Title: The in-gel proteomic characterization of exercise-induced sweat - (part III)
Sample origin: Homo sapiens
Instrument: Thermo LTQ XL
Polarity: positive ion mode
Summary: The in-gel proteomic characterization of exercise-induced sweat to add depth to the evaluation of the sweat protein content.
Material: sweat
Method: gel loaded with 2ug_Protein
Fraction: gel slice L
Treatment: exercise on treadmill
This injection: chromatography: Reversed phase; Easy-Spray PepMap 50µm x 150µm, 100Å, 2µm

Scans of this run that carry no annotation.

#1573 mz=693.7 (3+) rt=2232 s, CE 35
* 496.5 <24>
* 536.0 <100>
* 537.0 <18>
* 612.4 <28>
* 661.5 <20>
* 670.6 <47>
* 672.6 <19>
* 674.6 <19>
* 675.4 <49>
* 676.3 <56>
* 679.3 <47>
* 681.5 <19>
* 682.3 <24>
* 684.6 <23>
* 740.4 <35>
* 770.2 <44>
* 825.8 <26>
* 844.6 <22>
* 878.0 <46>
* 878.8 <56>
* 963.5 <54>
* 991.7 <44>
* 992.3 <21>
* 1009.6 <47>
* 1010.7 <19>
* 1070.6 <61>
* 1071.7 <25>
* 1339.9 <23>

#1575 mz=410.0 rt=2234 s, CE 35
* 156.1 <8>
* 184.1 <15>
* 185.9 <27>
* 200.1 <18>
* 210.0 <4>
* 232.0 <87>
* 264.0 <27>
* 265.0 <39>
* 266.0 <100>
* 350.0 <55>
* 368.0 <3>
* 391.1 <13>
* 392.0 <15>
* 393.0 <7>

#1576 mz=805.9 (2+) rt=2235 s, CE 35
* 357.3 <37>
* 367.4 <6>
* 395.1 <8>
* 413.2 <4>
* 470.4 <28>
* 555.4 <6>
* 573.3 <7>
* 591.0 <3>
* 599.8 <34>
* 619.4 <6>
* 640.4 <4>
* 685.0 <5>
* 711.4 <5>
* 786.6 <3>
* 787.4 <13>
* 788.4 <11>
* 826.7 <4>
* 899.5 <4>
* 953.6 <5>
* 1012.5 <7>
* 1024.4 <12>
* 1038.6 <100>
* 1123.5 <20>
* 1141.5 <15>
* 1198.7 <97>
* 1236.5 <25>
* 1254.7 <46>
* 1368.8 <6>

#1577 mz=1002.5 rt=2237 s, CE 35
* 357.1 <9>
* 510.4 <8>
* 528.3 <8>
* 624.4 <12>
* 666.4 <8>
* 736.4 <24>
* 737.4 <10>
* 753.4 <44>
* 754.3 <48>
* 759.4 <9>
* 771.4 <19>
* 772.4 <13>
* 795.4 <15>
* 796.5 <18>
* 839.6 <8>
* 848.6 <12>
* 849.5 <41>
* 850.6 <12>
* 866.5 <75>
* 867.5 <100>
* 868.6 <8>
* 884.5 <35>
* 885.4 <38>
* 902.6 <54>
* 965.6 <11>
* 966.6 <16>
* 983.7 <27>
* 984.7 <26>

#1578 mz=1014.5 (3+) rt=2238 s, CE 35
* 947.7 <6>
* 948.3 <100>
* 1421.6 <7>

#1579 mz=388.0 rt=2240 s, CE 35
* 210.0 <100>
* 328.0 <7>
* 369.6 <17>
* 370.2 <28>
* 371.0 <4>

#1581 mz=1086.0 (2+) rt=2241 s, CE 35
* 893.4 <4>
* 946.5 <7>
* 947.5 <3>
* 964.5 <100>
* 1007.5 <3>
* 1048.6 <7>
* 1059.7 <3>
* 1068.2 <5>
* 1068.8 <5>
* 1189.6 <23>
* 1190.6 <15>
* 1207.6 <98>
* 1278.7 <5>
* 1694.9 <13>
* 1894.9 <4>

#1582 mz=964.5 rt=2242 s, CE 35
* 389.4 <44>
* 443.3 <9>
* 460.3 <10>
* 488.3 <43>
* 557.4 <10>
* 558.5 <8>
* 571.3 <19>
* 575.4 <23>
* 576.4 <8>
* 670.3 <100>
* 688.4 <27>
* 704.5 <10>
* 739.5 <12>
* 757.6 <9>
* 767.5 <11>
* 768.6 <10>
* 784.5 <25>
* 785.5 <42>
* 802.5 <44>
* 854.5 <21>
* 871.5 <42>
* 872.6 <53>
* 889.6 <51>
* 928.6 <13>
* 929.6 <18>
* 946.0 <12>
* 946.7 <82>
* 947.7 <75>

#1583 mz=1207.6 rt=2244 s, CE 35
* 795.4 <4>
* 894.5 <4>
* 913.5 <4>
* 1004.5 <4>
* 1006.6 <3>
* 1075.7 <6>
* 1171.6 <13>
* 1172.6 <17>
* 1189.0 <18>
* 1189.7 <100>
* 1190.7 <38>

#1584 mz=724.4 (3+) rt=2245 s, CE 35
* 270.1 <12>
* 383.3 <11>
* 524.0 <41>
* 580.5 <10>
* 594.6 <12>
* 595.3 <11>
* 609.4 <13>
* 642.8 <12>
* 659.8 <14>
* 664.2 <17>
* 667.3 <12>
* 678.7 <12>
* 680.4 <9>
* 681.4 <10>
* 688.0 <16>
* 692.1 <10>
* 695.0 <9>
* 699.5 <26>
* 702.1 <15>
* 706.0 <51>
* 706.8 <48>
* 707.5 <18>
* 715.0 <24>
* 715.7 <11>
* 836.5 <12>
* 964.7 <13>
* 1046.7 <100>
* 1047.7 <63>

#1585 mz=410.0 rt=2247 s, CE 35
* 156.0 <8>
* 184.0 <20>
* 186.1 <34>
* 200.0 <25>
* 210.1 <4>
* 232.0 <100>
* 264.0 <28>
* 265.1 <50>
* 266.0 <99>
* 350.0 <66>
* 391.1 <7>
* 392.1 <10>
* 393.1 <8>

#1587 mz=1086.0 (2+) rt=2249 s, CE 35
* 751.4 <3>
* 875.5 <4>
* 893.5 <4>
* 910.6 <3>
* 928.6 <3>
* 946.5 <19>
* 947.6 <8>
* 964.5 <100>
* 965.6 <5>
* 995.9 <3>
* 1030.9 <3>
* 1040.2 <6>
* 1048.6 <7>
* 1059.6 <3>
* 1067.9 <19>
* 1068.8 <25>
* 1069.6 <4>
* 1172.6 <4>
* 1189.6 <26>
* 1190.8 <22>
* 1207.0 <7>
* 1207.6 <89>
* 1208.7 <5>
* 1278.7 <5>
* 1595.7 <4>
* 1676.7 <5>
* 1694.8 <13>
* 1894.9 <5>

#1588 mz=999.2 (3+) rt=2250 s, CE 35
* 932.8 <100>
* 1398.5 <8>

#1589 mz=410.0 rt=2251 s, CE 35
* 156.1 <7>
* 184.0 <17>
* 186.0 <34>
* 200.0 <26>
* 210.1 <6>
* 232.1 <95>
* 263.9 <29>
* 265.0 <43>
* 266.0 <100>
* 350.1 <60>
* 391.1 <4>
* 392.1 <7>
* 393.1 <7>

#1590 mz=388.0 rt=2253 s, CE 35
* 210.0 <100>
* 327.9 <10>
* 370.0 <38>

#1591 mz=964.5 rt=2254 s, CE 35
* 389.3 <33>
* 443.1 <11>
* 460.3 <8>
* 488.3 <34>
* 571.3 <15>
* 575.3 <16>
* 576.3 <12>
* 670.4 <86>
* 686.4 <13>
* 688.4 <28>
* 704.3 <12>
* 739.5 <18>
* 757.5 <12>
* 784.3 <21>
* 785.4 <36>
* 802.3 <42>
* 844.6 <10>
* 854.3 <29>
* 855.7 <9>
* 871.5 <50>
* 872.6 <41>
* 889.5 <30>
* 928.4 <9>
* 929.4 <13>
* 933.1 <9>
* 945.8 <28>
* 946.6 <100>
* 947.6 <49>

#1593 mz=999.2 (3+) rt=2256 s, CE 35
* 932.8 <100>
* 1398.5 <8>

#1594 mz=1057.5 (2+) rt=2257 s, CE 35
* 889.6 <19>
* 890.5 <7>
* 893.4 <6>
* 907.6 <80>
* 930.2 <3>
* 939.0 <5>
* 996.4 <4>
* 1005.0 <4>
* 1007.5 <4>
* 1020.7 <6>
* 1025.2 <3>
* 1039.5 <10>
* 1040.3 <12>
* 1094.6 <5>
* 1107.7 <4>
* 1172.2 <3>
* 1189.7 <29>
* 1190.7 <19>
* 1207.6 <100>
* 1208.6 <4>
* 1221.7 <5>
* 1676.9 <4>
* 1677.8 <3>
* 1694.8 <8>
* 1894.9 <4>

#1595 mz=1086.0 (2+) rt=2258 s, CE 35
* 802.4 <3>
* 893.4 <6>
* 946.5 <11>
* 947.6 <4>
* 964.5 <100>
* 965.6 <3>
* 995.9 <4>
* 1007.5 <4>
* 1039.8 <5>
* 1048.6 <8>
* 1059.6 <4>
* 1063.9 <4>
* 1067.9 <17>
* 1068.9 <15>
* 1164.8 <4>
* 1171.9 <4>
* 1189.6 <30>
* 1190.7 <13>
* 1207.6 <97>
* 1278.7 <6>
* 1677.0 <3>
* 1694.8 <12>
* 1895.0 <5>

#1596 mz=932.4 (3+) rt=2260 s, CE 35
* 641.3 <46>
* 836.6 <45>
* 852.7 <100>
* 853.5 <75>
* 865.3 <59>
* 914.8 <41>
* 915.7 <91>
* 920.7 <45>
* 966.5 <44>
* 972.1 <67>
* 972.8 <59>
* 1021.8 <78>
* 1038.6 <46>
* 1049.5 <54>
* 1058.5 <69>
* 1059.6 <41>
* 1078.1 <60>
* 1078.9 <81>
* 1115.8 <68>
* 1116.4 <80>
* 1135.7 <68>
* 1136.4 <86>
* 1180.5 <63>
* 1200.6 <67>
* 1236.7 <43>
* 1237.6 <89>
* 1257.9 <91>
* 1350.5 <78>

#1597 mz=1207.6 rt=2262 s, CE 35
* 681.4 <3>
* 894.5 <5>
* 915.6 <9>
* 1075.6 <6>
* 1093.6 <4>
* 1145.4 <4>
* 1154.3 <4>
* 1162.6 <4>
* 1171.8 <13>
* 1172.6 <12>
* 1174.9 <3>
* 1177.4 <4>
* 1189.1 <26>
* 1189.7 <100>
* 1190.6 <32>

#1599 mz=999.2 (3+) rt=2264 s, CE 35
* 932.7 <100>
* 1398.6 <8>

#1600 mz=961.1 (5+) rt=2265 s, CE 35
* 539.0 <4>
* 903.4 <32>
* 942.7 <3>
* 943.4 <5>
* 1076.5 <4>
* 1079.4 <3>
* 1117.4 <3>
* 1144.3 <10>
* 1148.6 <17>
* 1203.7 <33>
* 1204.4 <100>
* 1237.0 <5>
* 1266.1 <4>
* 1304.1 <8>

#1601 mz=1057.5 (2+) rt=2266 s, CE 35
* 889.6 <12>
* 907.5 <92>
* 939.0 <5>
* 1004.9 <6>
* 1020.6 <7>
* 1025.1 <4>
* 1031.1 <3>
* 1039.6 <17>
* 1040.4 <13>
* 1094.5 <5>
* 1189.6 <22>
* 1190.7 <11>
* 1207.7 <100>
* 1221.6 <4>
* 1676.6 <3>
* 1694.8 <15>

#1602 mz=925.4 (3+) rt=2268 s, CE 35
* 361.3 <18>
* 490.3 <24>
* 653.4 <65>
* 680.5 <84>
* 708.5 <21>
* 752.5 <31>
* 826.1 <22>
* 835.1 <47>
* 880.6 <78>
* 891.7 <31>
* 902.7 <50>
* 907.8 <27>
* 948.1 <20>
* 953.5 <23>
* 971.5 <24>
* 984.2 <20>
* 993.6 <49>
* 1034.9 <20>
* 1061.9 <100>
* 1085.3 <27>
* 1106.8 <69>
* 1143.1 <27>
* 1199.0 <21>
* 1207.7 <39>
* 1300.7 <45>
* 1359.9 <56>
* 1397.6 <24>
* 1415.7 <63>

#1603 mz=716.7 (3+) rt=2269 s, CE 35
* 423.2 <12>
* 441.5 <12>
* 570.4 <12>
* 640.3 <18>
* 663.7 <12>
* 677.2 <15>
* 678.1 <32>
* 681.4 <12>
* 683.4 <15>
* 685.7 <23>
* 687.4 <13>
* 691.5 <13>
* 694.4 <34>
* 695.3 <51>
* 696.0 <100>
* 698.6 <32>
* 699.6 <60>
* 700.5 <85>
* 707.8 <23>
* 708.8 <18>
* 709.5 <17>
* 735.5 <72>
* 838.1 <25>
* 959.8 <90>
* 1016.3 <49>
* 1126.5 <14>
* 1169.8 <13>
* 1260.7 <20>

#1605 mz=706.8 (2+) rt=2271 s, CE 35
* 221.2 <15>
* 249.2 <11>
* 289.2 <4>
* 350.2 <5>
* 367.1 <6>
* 390.2 <17>
* 412.1 <12>
* 465.2 <3>
* 553.4 <31>
* 570.4 <5>
* 573.8 <3>
* 582.9 <40>
* 598.4 <12>
* 656.5 <4>
* 676.0 <4>
* 682.6 <3>
* 683.6 <5>
* 684.5 <4>
* 689.3 <11>
* 700.5 <6>
* 815.5 <62>
* 842.4 <6>
* 860.4 <9>
* 1001.6 <73>
* 1005.6 <5>
* 1023.5 <10>
* 1124.6 <4>
* 1164.6 <100>

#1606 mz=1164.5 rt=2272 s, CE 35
* 656.6 <3>
* 682.7 <4>
* 683.5 <8>
* 700.5 <100>
* 815.5 <7>
* 1120.6 <13>
* 1129.6 <8>
* 1130.7 <3>
* 1145.9 <4>
* 1146.8 <26>
* 1147.7 <31>

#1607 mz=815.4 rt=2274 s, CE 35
* 682.7 <3>
* 683.6 <4>
* 700.5 <100>
* 771.5 <4>
* 797.6 <11>
* 798.5 <16>

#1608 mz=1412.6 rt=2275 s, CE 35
* 656.5 <6>
* 682.4 <3>
* 683.4 <10>
* 700.5 <100>
* 713.4 <4>
* 798.5 <3>
* 815.6 <4>
* 842.6 <3>
* 1001.5 <4>
* 1164.6 <4>
* 1350.1 <4>
* 1350.8 <4>
* 1351.7 <6>
* 1368.2 <18>
* 1368.8 <77>
* 1377.5 <4>
* 1381.0 <7>
* 1390.1 <3>
* 1394.2 <10>
* 1394.8 <31>
* 1395.8 <46>

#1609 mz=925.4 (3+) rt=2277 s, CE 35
* 653.3 <83>
* 680.4 <98>
* 699.5 <27>
* 708.5 <32>
* 752.7 <37>
* 825.9 <31>
* 834.9 <69>
* 880.6 <94>
* 891.4 <35>
* 893.6 <26>
* 902.6 <51>
* 903.4 <38>
* 907.5 <92>
* 908.2 <29>
* 947.9 <39>
* 984.3 <29>
* 993.7 <37>
* 1052.9 <38>
* 1061.7 <100>
* 1085.2 <28>
* 1106.7 <93>
* 1143.4 <33>
* 1207.6 <60>
* 1246.8 <34>
* 1300.6 <32>
* 1301.3 <31>
* 1359.9 <79>
* 1415.7 <68>

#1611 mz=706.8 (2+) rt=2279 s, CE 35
* 221.2 <13>
* 249.1 <13>
* 289.1 <5>
* 350.2 <6>
* 367.1 <4>
* 390.3 <17>
* 412.2 <11>
* 465.3 <4>
* 553.4 <30>
* 570.3 <5>
* 573.9 <4>
* 582.9 <38>
* 598.3 <11>
* 676.3 <3>
* 683.6 <6>
* 684.5 <4>
* 688.3 <5>
* 689.3 <15>
* 700.6 <8>
* 815.5 <60>
* 842.4 <8>
* 860.5 <9>
* 1001.6 <69>
* 1005.4 <7>
* 1023.5 <10>
* 1124.5 <5>
* 1146.6 <4>
* 1164.6 <100>

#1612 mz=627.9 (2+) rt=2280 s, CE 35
* 247.2 <30>
* 283.2 <10>
* 311.2 <14>
* 375.4 <61>
* 412.2 <11>
* 463.9 <30>
* 488.4 <25>
* 504.8 <7>
* 507.3 <19>
* 545.5 <15>
* 554.4 <9>
* 601.4 <22>
* 610.2 <10>
* 619.0 <37>
* 636.4 <10>
* 654.3 <7>
* 730.5 <43>
* 749.3 <19>
* 767.4 <29>
* 843.5 <18>
* 862.6 <39>
* 880.5 <80>
* 926.6 <8>
* 944.6 <44>
* 990.7 <7>
* 1008.5 <100>
* 1089.8 <7>
* 1107.7 <95>

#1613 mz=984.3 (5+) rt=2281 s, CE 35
* 588.4 <4>
* 841.2 <7>
* 911.4 <15>
* 927.8 <12>
* 928.4 <7>
* 931.9 <10>
* 932.5 <77>
* 957.2 <4>
* 967.9 <23>
* 1013.7 <19>
* 1051.3 <11>
* 1074.4 <5>
* 1076.6 <4>
* 1079.9 <12>
* 1080.5 <28>
* 1113.2 <12>
* 1113.9 <6>
* 1124.8 <7>
* 1175.7 <7>
* 1176.6 <8>
* 1177.6 <7>
* 1193.7 <15>
* 1194.7 <7>
* 1236.6 <5>
* 1237.2 <8>
* 1242.4 <23>
* 1243.0 <100>
* 1427.9 <5>

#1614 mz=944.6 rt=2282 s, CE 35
* 344.3 <4>
* 375.3 <5>
* 439.1 <8>
* 457.4 <12>
* 488.4 <4>
* 542.5 <4>
* 552.4 <15>
* 570.3 <17>
* 698.4 <10>
* 779.6 <24>
* 797.6 <100>
* 923.5 <3>
* 926.6 <7>

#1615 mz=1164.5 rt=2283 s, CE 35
* 656.5 <5>
* 682.3 <4>
* 683.4 <9>
* 700.5 <100>
* 815.6 <5>
* 1120.1 <5>
* 1120.7 <9>
* 1129.6 <8>
* 1145.6 <5>
* 1146.7 <25>
* 1147.6 <34>

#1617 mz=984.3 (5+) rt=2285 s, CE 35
* 841.3 <6>
* 911.2 <12>
* 927.9 <15>
* 932.3 <71>
* 946.6 <5>
* 957.1 <5>
* 967.8 <19>
* 1007.7 <6>
* 1013.5 <17>
* 1024.4 <3>
* 1051.3 <11>
* 1074.6 <4>
* 1076.6 <4>
* 1080.2 <34>
* 1094.5 <3>
* 1113.3 <11>
* 1125.0 <8>
* 1156.0 <5>
* 1173.1 <3>
* 1175.7 <6>
* 1176.7 <5>
* 1177.7 <6>
* 1193.6 <15>
* 1194.8 <4>
* 1236.5 <9>
* 1237.2 <4>
* 1242.7 <100>

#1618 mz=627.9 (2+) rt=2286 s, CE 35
* 247.1 <32>
* 283.2 <9>
* 311.2 <13>
* 375.3 <46>
* 412.4 <18>
* 463.9 <22>
* 488.4 <18>
* 504.8 <8>
* 507.2 <22>
* 540.4 <11>
* 545.5 <14>
* 601.4 <26>
* 608.9 <12>
* 609.9 <32>
* 619.0 <51>
* 654.3 <9>
* 730.4 <38>
* 749.4 <14>
* 766.8 <9>
* 767.4 <23>
* 797.8 <10>
* 843.7 <14>
* 862.5 <42>
* 880.5 <68>
* 926.6 <8>
* 944.6 <45>
* 1008.6 <100>
* 1107.7 <83>

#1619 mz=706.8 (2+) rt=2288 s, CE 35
* 221.2 <16>
* 249.1 <14>
* 289.2 <4>
* 350.1 <5>
* 367.2 <6>
* 390.3 <16>
* 412.2 <11>
* 465.2 <4>
* 553.4 <31>
* 570.3 <4>
* 573.8 <4>
* 582.8 <35>
* 598.4 <11>
* 656.4 <4>
* 675.9 <6>
* 683.6 <6>
* 684.5 <5>
* 689.3 <13>
* 700.6 <6>
* 815.5 <64>
* 842.5 <7>
* 860.5 <11>
* 1001.5 <74>
* 1005.4 <5>
* 1023.5 <11>
* 1124.6 <4>
* 1146.7 <5>
* 1164.5 <100>

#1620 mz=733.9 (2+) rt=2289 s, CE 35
* 480.4 <5>
* 536.8 <6>
* 554.6 <5>
* 567.5 <5>
* 575.4 <19>
* 579.3 <15>
* 602.8 <5>
* 609.9 <12>
* 611.9 <9>
* 618.9 <24>
* 620.4 <11>
* 645.8 <15>
* 650.7 <11>
* 654.5 <21>
* 659.5 <54>
* 668.5 <100>
* 702.7 <5>
* 707.5 <6>
* 711.9 <9>
* 715.9 <16>
* 757.6 <7>
* 822.5 <6>
* 888.6 <4>
* 921.6 <16>
* 973.6 <8>
* 987.8 <4>
* 1034.7 <16>
* 1149.7 <10>

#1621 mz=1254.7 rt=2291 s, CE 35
* 488.4 <4>
* 552.3 <3>
* 620.4 <5>
* 636.3 <6>
* 699.6 <5>
* 722.4 <4>
* 731.4 <3>
* 749.3 <17>
* 767.3 <13>
* 852.5 <3>
* 862.0 <4>
* 862.6 <16>
* 880.5 <14>
* 1008.7 <9>
* 1071.7 <3>
* 1089.8 <28>
* 1107.7 <100>
* 1218.1 <4>
* 1236.1 <6>
* 1236.8 <8>

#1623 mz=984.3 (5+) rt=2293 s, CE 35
* 841.3 <3>
* 911.3 <10>
* 917.7 <4>
* 927.9 <14>
* 932.3 <74>
* 967.8 <19>
* 968.7 <4>
* 1013.3 <10>
* 1013.9 <7>
* 1050.8 <6>
* 1051.6 <7>
* 1076.5 <5>
* 1080.3 <35>
* 1107.8 <3>
* 1113.4 <12>
* 1124.9 <6>
* 1156.2 <4>
* 1175.7 <7>
* 1176.8 <8>
* 1177.6 <4>
* 1193.6 <13>
* 1194.8 <4>
* 1236.5 <7>
* 1237.2 <7>
* 1242.7 <100>
* 1427.6 <5>

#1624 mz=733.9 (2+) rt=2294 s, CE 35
* 536.8 <7>
* 545.7 <6>
* 554.7 <6>
* 575.4 <16>
* 579.3 <14>
* 610.0 <11>
* 611.4 <6>
* 612.0 <5>
* 618.8 <24>
* 620.4 <9>
* 645.6 <13>
* 650.6 <14>
* 654.5 <28>
* 659.4 <52>
* 668.4 <100>
* 707.5 <5>
* 711.4 <13>
* 712.1 <8>
* 715.3 <7>
* 716.0 <10>
* 757.5 <7>
* 822.6 <6>
* 921.6 <15>
* 973.6 <9>
* 987.7 <5>
* 1034.7 <19>
* 1072.7 <6>
* 1149.6 <12>

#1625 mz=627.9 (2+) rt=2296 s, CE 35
* 247.2 <33>
* 311.0 <25>
* 375.3 <47>
* 463.9 <45>
* 488.4 <30>
* 491.3 <14>
* 507.2 <23>
* 513.1 <24>
* 540.6 <15>
* 554.3 <14>
* 567.2 <13>
* 583.2 <17>
* 601.4 <35>
* 607.1 <29>
* 609.1 <78>
* 610.1 <83>
* 618.0 <14>
* 619.1 <63>
* 730.7 <52>
* 749.5 <23>
* 767.5 <43>
* 862.2 <31>
* 880.3 <58>
* 880.9 <15>
* 944.7 <42>
* 1008.6 <100>
* 1089.8 <15>
* 1107.7 <79>

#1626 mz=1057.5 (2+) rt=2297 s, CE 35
* 802.7 <6>
* 848.0 <6>
* 889.6 <14>
* 893.4 <7>
* 907.6 <98>
* 938.8 <6>
* 948.0 <7>
* 990.7 <7>
* 991.8 <6>
* 995.9 <11>
* 1004.2 <24>
* 1005.2 <7>
* 1007.5 <7>
* 1018.9 <7>
* 1020.7 <5>
* 1025.3 <10>
* 1027.0 <5>
* 1035.0 <7>
* 1035.9 <7>
* 1037.9 <6>
* 1039.5 <25>
* 1040.3 <15>
* 1172.4 <6>
* 1189.7 <31>
* 1190.6 <17>
* 1207.6 <100>
* 1221.7 <7>
* 1694.9 <17>

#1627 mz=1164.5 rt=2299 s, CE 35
* 656.4 <4>
* 682.3 <4>
* 683.4 <14>
* 700.4 <100>
* 798.4 <4>
* 815.6 <5>
* 1102.5 <5>
* 1119.8 <3>
* 1120.7 <14>
* 1129.7 <10>
* 1145.4 <4>
* 1146.1 <4>
* 1146.9 <30>
* 1147.7 <26>

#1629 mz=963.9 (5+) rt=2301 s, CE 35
* 903.4 <33>
* 946.7 <4>
* 1074.6 <3>
* 1076.5 <4>
* 1082.8 <3>
* 1147.7 <13>
* 1152.2 <20>
* 1203.8 <48>
* 1204.4 <100>
* 1241.5 <4>
* 1271.0 <4>
* 1308.6 <4>
* 1309.3 <4>

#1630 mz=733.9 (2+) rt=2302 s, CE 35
* 480.3 <7>
* 487.4 <5>
* 522.7 <5>
* 536.8 <9>
* 575.5 <18>
* 579.4 <13>
* 601.3 <5>
* 602.8 <6>
* 609.9 <16>
* 611.9 <6>
* 618.9 <20>
* 620.4 <10>
* 645.4 <8>
* 650.7 <11>
* 654.4 <29>
* 659.5 <51>
* 668.4 <100>
* 702.8 <7>
* 707.3 <6>
* 711.6 <21>
* 715.2 <9>
* 716.1 <14>
* 757.6 <6>
* 822.6 <5>
* 921.6 <13>
* 973.6 <7>
* 1034.8 <15>
* 1149.7 <8>

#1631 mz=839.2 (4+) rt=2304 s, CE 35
* 653.0 <8>
* 758.5 <58>
* 764.6 <16>
* 770.5 <49>
* 802.7 <9>
* 806.6 <8>
* 807.6 <8>
* 808.3 <37>
* 820.7 <28>
* 821.6 <18>
* 822.6 <9>
* 826.0 <100>
* 827.2 <10>
* 860.5 <18>
* 866.3 <12>
* 896.7 <14>
* 958.6 <8>
* 959.4 <25>
* 987.7 <16>
* 998.9 <12>
* 1016.6 <10>
* 1077.2 <11>
* 1084.4 <12>
* 1155.5 <10>
* 1156.3 <14>
* 1199.8 <81>
* 1200.6 <35>
* 1298.9 <15>

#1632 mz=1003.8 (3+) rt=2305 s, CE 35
* 700.5 <4>
* 701.6 <18>
* 702.5 <24>
* 703.5 <3>
* 868.5 <5>
* 903.5 <8>
* 933.2 <4>
* 937.4 <100>
* 940.5 <5>
* 985.6 <10>
* 986.5 <13>
* 1405.4 <4>

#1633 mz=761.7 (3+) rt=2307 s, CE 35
* 596.7 <31>
* 605.5 <19>
* 639.1 <10>
* 653.1 <32>
* 662.1 <22>
* 695.9 <11>
* 702.0 <16>
* 717.3 <9>
* 719.6 <10>
* 730.9 <15>
* 739.5 <15>
* 740.7 <9>
* 741.3 <16>
* 743.5 <59>
* 744.6 <42>
* 745.6 <13>
* 750.2 <86>
* 752.5 <14>
* 846.6 <11>
* 890.9 <16>
* 961.6 <54>
* 1003.8 <14>
* 1012.6 <16>
* 1051.7 <10>
* 1060.0 <23>
* 1060.7 <29>
* 1069.4 <100>
* 1074.7 <21>
